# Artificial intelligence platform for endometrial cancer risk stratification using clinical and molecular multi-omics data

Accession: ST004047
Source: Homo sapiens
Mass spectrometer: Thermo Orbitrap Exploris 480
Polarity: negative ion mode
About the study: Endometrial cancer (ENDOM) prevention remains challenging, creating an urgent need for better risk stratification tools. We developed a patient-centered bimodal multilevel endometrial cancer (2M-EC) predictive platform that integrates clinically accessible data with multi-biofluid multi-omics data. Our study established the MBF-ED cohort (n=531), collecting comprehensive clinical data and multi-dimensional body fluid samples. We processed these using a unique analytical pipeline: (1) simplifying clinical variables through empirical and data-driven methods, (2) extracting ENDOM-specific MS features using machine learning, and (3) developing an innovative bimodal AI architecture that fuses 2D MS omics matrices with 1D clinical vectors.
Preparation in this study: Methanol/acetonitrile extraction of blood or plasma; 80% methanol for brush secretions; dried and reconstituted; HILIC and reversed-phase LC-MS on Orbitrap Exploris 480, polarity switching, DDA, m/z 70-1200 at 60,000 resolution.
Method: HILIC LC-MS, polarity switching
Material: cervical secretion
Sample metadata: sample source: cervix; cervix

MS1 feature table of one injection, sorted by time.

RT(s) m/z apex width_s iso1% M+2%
303 187.109 1.6e6 8 8 -
303 543.279 7.6e5 6 34 -
303 163.061 1.6e5 13 - -
303 570.326 1.6e5 5 - -
303 179.108 1.6e5 7 - -
303 148.044 4.3e5 7 - -
303 144.030 2.4e5 29 - -
303 246.981 1.1e5 17 - -
304 137.036 8.1e5 6 8 -
304 126.020 3.1e5 43 - -
304 230.047 1.4e5 6 - -
304 181.014 1.3e5 7 - -
305 93.046 4.3e5 6 - -
305 377.067 3.5e5 14 - -
305 601.328 1.6e5 5 37 -
305 229.145 1.3e5 5 - -
305 227.067 1.2e5 23 - -
305 402.089 9.5e5 13 15 -
305 113.024 4.5e5 35 - -
305 209.067 1.7e5 13 - -
305 403.000 1.7e5 19 - -
306 375.070 1.1e6 15 - -
306 245.044 6.1e5 11 10 33
306 387.026 2.8e5 52 - -
306 277.123 2.2e5 7 - -
307 272.063 3.0e5 9 - -
307 124.007 2.5e5 11 - -
308 116.929 1.1e6 29 - -
308 173.093 1.7e5 9 - -
308 196.994 1.2e5 18 - -
309 199.073 6.7e5 6 10 -
309 87.009 5.4e5 26 - -
309 258.146 4.8e5 7 12 -
309 105.019 1.1e6 3 - -
309 260.024 2.9e5 6 - -
309 893.873 1.7e5 3 - -
309 282.005 1.4e5 5 - -
309 469.030 1.4e5 20 - -
310 879.894 1.3e6 4 24 -
310 901.797 5.2e5 3 - -
310 98.098 5.1e5 3 - -
310 899.799 5.1e5 3 - -
310 226.039 2.7e5 7 - -
310 91.098 1.8e5 3 - -
310 1023.984 1.2e5 3 - -
311 203.104 1.1e6 5 10 -
311 79.957 1.0e6 3 - -
311 1002.912 4.7e5 3 - -
311 210.038 2.8e5 2 - -
311 912.861 2.6e5 5 - -
311 391.136 1.9e5 5 - -
311 937.808 1.5e5 3 - -
311 288.157 1.5e5 3 - -
311 129.039 1.6e6 2 - -
311 275.032 1.4e6 3 - -
311 98.025 9.5e5 5 - -
311 208.985 8.6e5 3 - -
311 468.136 8.6e5 3 - -
311 105.100 5.5e5 4 - -
311 121.030 5.1e5 33 - -
311 338.109 4.4e5 3 - -
311 308.099 3.3e5 7 - -
311 334.082 3.3e5 7 - -
311 267.146 3.1e5 5 - -
311 185.022 2.8e5 5 - -
311 274.141 1.2e5 7 - -
312 74.025 1.1e6 17 - -
312 580.971 9.2e5 10 - -
312 479.119 8.7e5 6 17 -
312 433.975 4.7e5 10 - -
312 874.964 3.3e5 3 - -
312 582.969 2.3e5 4 - -
312 565.999 1.6e5 10 - -
312 745.940 1.5e5 11 - -
312 193.072 1.2e5 6 - -
313 418.001 1.2e6 9 - -
313 124.000 7.7e5 5 - -
313 387.108 7.0e5 14 18 -
313 543.016 4.2e5 9 - -
313 288.975 3.5e5 10 - -
313 919.798 3.3e5 4 - -
313 596.945 2.9e5 10 - -
313 115.040 2.9e5 103 - -
313 181.029 1.8e5 7 - -
313 84.046 1.3e5 5 - -
313 815.026 1.3e5 8 - -
313 165.031 1.2e5 15 - -
313 852.980 1.2e5 3 - -
313 124.014 1.1e6 3 - -
313 81.953 4.2e5 8 - -
313 341.012 3.6e5 7 - -
313 896.078 3.5e5 7 - -
313 624.066 3.3e5 5 - -
313 537.008 2.9e5 8 - -
313 123.998 2.4e5 5 - -
313 130.040 2.0e5 5 - -
313 169.051 2.0e5 5 - -
313 228.961 1.9e5 5 - -
313 918.059 1.8e5 7 - -
313 414.200 1.6e5 5 - -
313 239.093 1.6e5 13 - -
313 875.096 1.5e5 4 - -
313 1081.029 1.3e5 3 - -
313 662.022 1.2e5 7 - -
314 227.961 2.1e6 5 - -
314 217.083 7.1e5 5 - -
314 771.063 4.9e5 7 - -
314 343.995 3.4e5 11 - -
314 245.971 2.7e5 4 - -
314 261.029 2.2e5 6 - -
314 912.050 2.1e5 5 - -
314 238.109 2.1e5 9 - -
314 209.950 1.9e5 4 - -
314 251.018 1.9e5 7 - -
314 934.033 1.7e5 7 - -
314 668.030 1.6e5 7 - -
314 243.955 1.4e5 5 - -
314 523.030 1.4e5 6 - -
314 317.008 1.3e5 3 - -
314 191.020 1.3e5 7 - -
314 539.004 1.3e5 6 - -
314 684.004 1.2e5 6 - -
314 211.966 1.2e5 5 - -
314 183.103 1.1e5 10 - -
315 558.989 5.3e5 9 - -
315 646.048 2.6e5 7 - -
315 80.965 2.0e5 9 - -
315 787.037 1.9e5 7 - -
315 184.958 1.6e5 5 - -
315 338.012 1.3e5 6 - -
315 217.072 1.2e5 5 - -
315 199.969 1.1e6 6 - -
315 106.981 2.8e5 7 - -
315 271.094 1.8e5 5 - -
315 1146.108 1.6e5 5 - -
315 501.048 1.5e5 5 - -
315 397.116 1.2e5 7 - -
316 134.895 1.7e6 8 - -
316 499.051 7.5e5 6 - -
316 521.033 5.5e5 7 15 -
316 223.933 5.1e5 7 - -
316 874.095 4.4e5 6 - -
316 749.081 4.3e5 6 24 35
316 225.008 3.1e5 5 - -
316 1021.091 2.9e5 6 - -
316 280.997 2.7e5 6 - -
316 297.244 2.5e5 89 - -
316 242.960 2.4e5 5 - -
316 129.056 2.1e5 123 - -
316 615.307 1.7e5 10 - -
316 999.110 1.6e5 3 - -
316 898.074 1.5e5 6 - -
316 181.000 1.5e5 9 - -
316 178.844 1.3e5 9 - -
316 876.092 1.3e5 5 - -
317 278.981 1.7e6 7 13 -
317 125.007 9.2e5 8 - -
317 207.051 7.9e5 11 - -
317 136.892 5.5e5 8 - -
317 125.004 4.4e5 9 - -
317 793.045 2.7e5 7 - -
317 269.212 2.6e5 92 - -
317 809.019 2.4e5 7 - -
317 229.083 4.9e5 6 - -
317 205.922 3.5e5 7 - -
317 272.883 2.6e5 6 - -
317 185.057 2.5e5 5 - -
317 293.069 2.3e5 7 - -
317 206.049 2.3e5 5 - -
317 259.013 2.0e5 13 - -
317 200.953 1.6e5 3 - -
317 560.986 1.4e5 8 - -
317 224.068 1.3e5 5 - -
317 182.997 1.2e5 5 - -
318 273.000 9.5e5 11 - -
318 272.008 4.2e5 11 - -
318 181.014 3.2e5 5 - -
318 287.052 2.4e5 5 - -
318 304.071 2.0e5 12 - -
318 100.004 1.7e5 84 - -
318 306.086 1.6e5 7 - -
319 564.997 9.1e5 10 - -
319 132.030 8.0e5 6 - -
319 439.019 6.4e5 9 21 -
319 241.051 6.3e5 5 19 -
319 111.020 5.3e5 11 - -
319 119.976 4.2e5 19 - -
319 192.034 3.9e5 6 - -
319 230.115 3.3e5 5 - -
319 270.110 2.4e5 5 - -
319 582.968 2.3e5 5 - -
319 369.121 2.3e5 8 - -
319 323.079 2.2e5 9 - -
319 419.997 2.0e5 8 - -
319 858.991 1.9e5 5 - -
319 566.994 1.9e5 9 - -
319 317.125 1.6e5 5 - -
319 341.030 1.5e5 3 - -
319 198.075 1.4e5 6 - -
319 152.002 1.2e5 15 - -
319 75.009 1.5e6 34 - -
319 181.072 8.6e5 9 7 -
319 727.968 6.5e5 5 22 38
319 711.994 4.7e5 5 - -
319 743.942 3.6e5 4 - -
319 874.965 3.3e5 5 - -
319 229.048 3.1e5 5 - -
319 890.937 2.3e5 4 - -
319 377.100 1.7e5 13 - -
319 617.322 1.6e5 4 - -
319 174.934 1.6e5 51 - -
319 389.031 1.5e5 4 - -
319 170.943 1.5e5 5 - -
319 713.991 1.2e5 5 - -
320 180.067 2.1e6 7 - -
320 818.991 1.1e6 6 27 11
320 283.068 3.9e5 6 - -
320 184.073 2.6e5 6 - -
320 253.217 2.3e5 170 - -
320 497.237 2.0e5 5 - -
320 417.100 1.4e5 22 - -
320 433.113 1.2e5 7 - -
320 647.000 1.2e5 5 - -
321 639.156 2.9e5 9 - -
321 215.129 2.5e5 5 - -
321 217.049 1.6e5 6 - -
321 500.004 1.6e5 5 - -
321 515.978 1.4e5 6 - -
321 756.972 1.3e5 7 - -
321 208.985 1.3e6 10 - -
321 103.040 1.3e6 27 - -
321 73.030 5.6e5 19 - -
321 263.107 3.0e5 6 - -
321 196.062 1.5e5 17 - -
321 140.083 1.4e5 5 - -
321 327.063 1.2e5 5 - -
321 435.011 1.2e5 8 - -
321 203.067 1.2e5 6 - -
321 286.060 1.2e5 7 - -
321 596.150 1.1e5 12 - -
321 353.007 1.1e5 8 - -
322 237.092 8.3e5 5 11 -
322 367.105 5.8e5 8 15 -
322 206.010 5.3e5 21 - -
322 337.044 3.6e5 5 - -
322 728.395 1.8e5 4 43 -
322 406.199 1.6e5 6 - -
322 215.104 1.1e5 9 - -
323 882.869 1.9e6 11 23 7
323 215.033 7.7e5 9 - -
323 375.070 7.4e5 14 - -
323 819.873 6.9e5 11 22 -
323 402.089 5.4e5 16 15 -
323 104.989 4.9e5 10 - -
323 624.144 3.6e5 9 24 -
323 857.847 3.1e5 9 - -
323 217.030 2.6e5 9 - -
323 282.027 2.3e5 8 - -
323 181.966 1.9e5 13 - -
323 302.996 1.7e5 4 - -
323 258.098 1.3e5 5 - -
323 98.025 7.6e5 17 - -
323 173.093 7.0e5 5 - -
323 244.130 4.9e5 6 - -
323 364.092 2.7e5 14 - -
323 214.109 2.7e5 5 - -
323 377.067 2.4e5 15 - -
323 366.109 2.0e5 6 - -
323 241.217 1.5e5 8 - -
323 126.056 1.4e5 31 - -
323 901.797 1.1e5 9 - -
324 116.035 8.4e5 9 - -
324 185.057 2.8e5 6 - -
324 252.066 1.7e5 5 - -
325 855.850 9.3e5 9 25 -
325 78.919 3.8e5 15 - -
325 360.072 2.7e5 5 - -
325 151.018 1.4e5 17 - -
325 255.088 5.2e5 5 16 -
325 249.062 2.1e5 8 - -
325 211.098 1.6e5 5 - -
325 899.799 1.2e5 13 - -
326 187.072 2.8e5 5 - -
326 315.168 1.5e5 7 - -
326 261.979 1.2e5 11 - -
327 73.030 5.1e5 7 - -
327 72.993 3.4e5 33 - -
327 149.046 3.1e5 10 - -
327 189.088 2.8e5 5 - -
327 331.162 2.4e5 7 - -
327 155.046 2.0e5 13 - -
327 370.017 1.3e5 14 - -
327 139.051 1.3e5 13 - -
327 173.057 1.6e6 5 7 -
327 171.078 1.3e6 11 8 -
327 87.009 4.3e5 5 - -
327 253.131 3.6e5 7 - -
328 128.072 2.2e5 11 - -
328 145.062 1.7e5 6 - -
328 452.020 1.2e5 9 - -
329 372.214 2.0e5 5 - -
329 329.184 1.6e5 5 - -
329 182.057 1.3e6 5 9 -
329 196.073 2.1e5 5 - -
329 157.098 1.3e5 7 - -
330 325.089 2.8e5 29 - -
330 279.072 1.4e5 10 - -
331 115.059 2.9e5 8 - -
331 298.070 2.5e5 9 - -
331 275.054 2.1e5 7 - -
331 168.981 1.9e5 5 - -
331 535.107 1.4e5 9 - -
331 260.045 2.8e5 7 - -
331 96.960 2.2e5 9 - -
332 219.099 6.2e5 6 9 -
332 242.044 1.8e5 7 - -
332 799.432 1.2e5 4 44 -
333 74.025 6.7e5 33 - -
333 87.009 4.5e5 8 - -
333 90.028 3.9e5 6 - -
333 158.082 2.9e5 8 - -
333 165.041 1.9e6 10 7 -
333 154.966 4.2e5 6 - -
333 230.115 1.7e5 6 - -
333 304.034 1.3e5 5 - -
333 665.327 1.3e5 5 32 -
333 239.078 1.2e5 17 - -
334 215.067 2.9e5 5 - -
334 166.013 1.9e5 6 - -
334 307.067 1.4e5 6 - -
334 302.073 1.2e5 21 - -
335 101.024 7.8e5 7 - -
335 121.030 4.7e5 30 - -
335 145.014 8.4e5 6 7 -
335 201.113 3.2e5 5 - -
336 167.021 1.8e6 5 7 -
336 159.078 5.7e5 6 - -
336 165.005 1.6e5 6 - -
337 89.027 1.2e5 3 - -
337 179.056 2.0e6 13 7 -
337 200.093 1.9e5 6 - -
337 320.129 1.1e5 5 - -
338 241.012 6.7e5 5 8 -
338 220.008 5.9e5 11 - -
338 87.009 3.7e5 3 - -
338 515.103 2.5e5 5 - -
339 75.009 1.6e6 25 - -
339 189.088 2.2e5 6 - -
339 171.067 1.7e5 10 - -
339 114.056 1.0e6 7 - -
339 116.072 4.9e5 20 - -
339 293.049 1.6e5 7 - -
340 128.035 1.4e6 8 6 -
340 136.892 1.1e6 3 - -
340 193.986 4.9e5 6 - -
340 135.895 3.5e5 3 - -
340 300.040 1.5e5 5 - -
340 132.900 1.5e5 3 - -
341 172.025 7.7e5 6 8 -
341 136.965 2.1e5 7 - -
341 554.295 1.4e5 5 - -
341 225.991 1.8e5 5 - -
341 228.028 1.1e5 7 - -
342 87.009 4.0e5 3 - -
342 358.199 4.0e5 5 20 -
342 256.094 2.0e5 5 - -
342 175.073 1.9e5 6 - -
342 253.093 1.2e5 9 - -
343 90.028 4.4e5 11 8 -
343 383.120 3.5e5 25 20 -
343 102.056 3.4e5 9 - -
343 267.110 2.0e5 5 - -
343 217.108 1.7e5 5 - -
343 306.040 1.6e5 5 - -
343 534.132 1.5e5 20 32 -
344 265.095 2.4e5 5 - -
344 196.002 1.9e5 11 - -
344 247.014 1.2e5 5 - -
345 191.056 1.1e6 7 9 -
345 73.030 5.4e5 18 - -
345 149.046 2.2e5 6 - -
346 136.892 9.7e5 3 - -
346 298.070 3.8e5 3 - -
346 205.083 3.6e5 6 - -
346 135.895 3.5e5 4 - -
346 300.040 1.9e5 3 - -
346 507.113 1.6e5 5 - -
346 132.900 1.4e5 5 - -
346 137.892 1.2e5 3 - -
347 361.091 2.8e5 7 - -
348 158.010 1.1e6 7 7 -
348 325.114 9.1e5 7 - -
348 115.004 5.6e5 9 - -
348 185.021 1.7e5 7 - -
348 181.048 1.4e5 8 - -
348 137.025 1.1e5 9 - -
349 103.040 9.6e5 14 - -
349 518.103 3.4e5 9 23 -
349 242.079 2.3e5 5 - -
349 285.121 1.2e5 5 - -
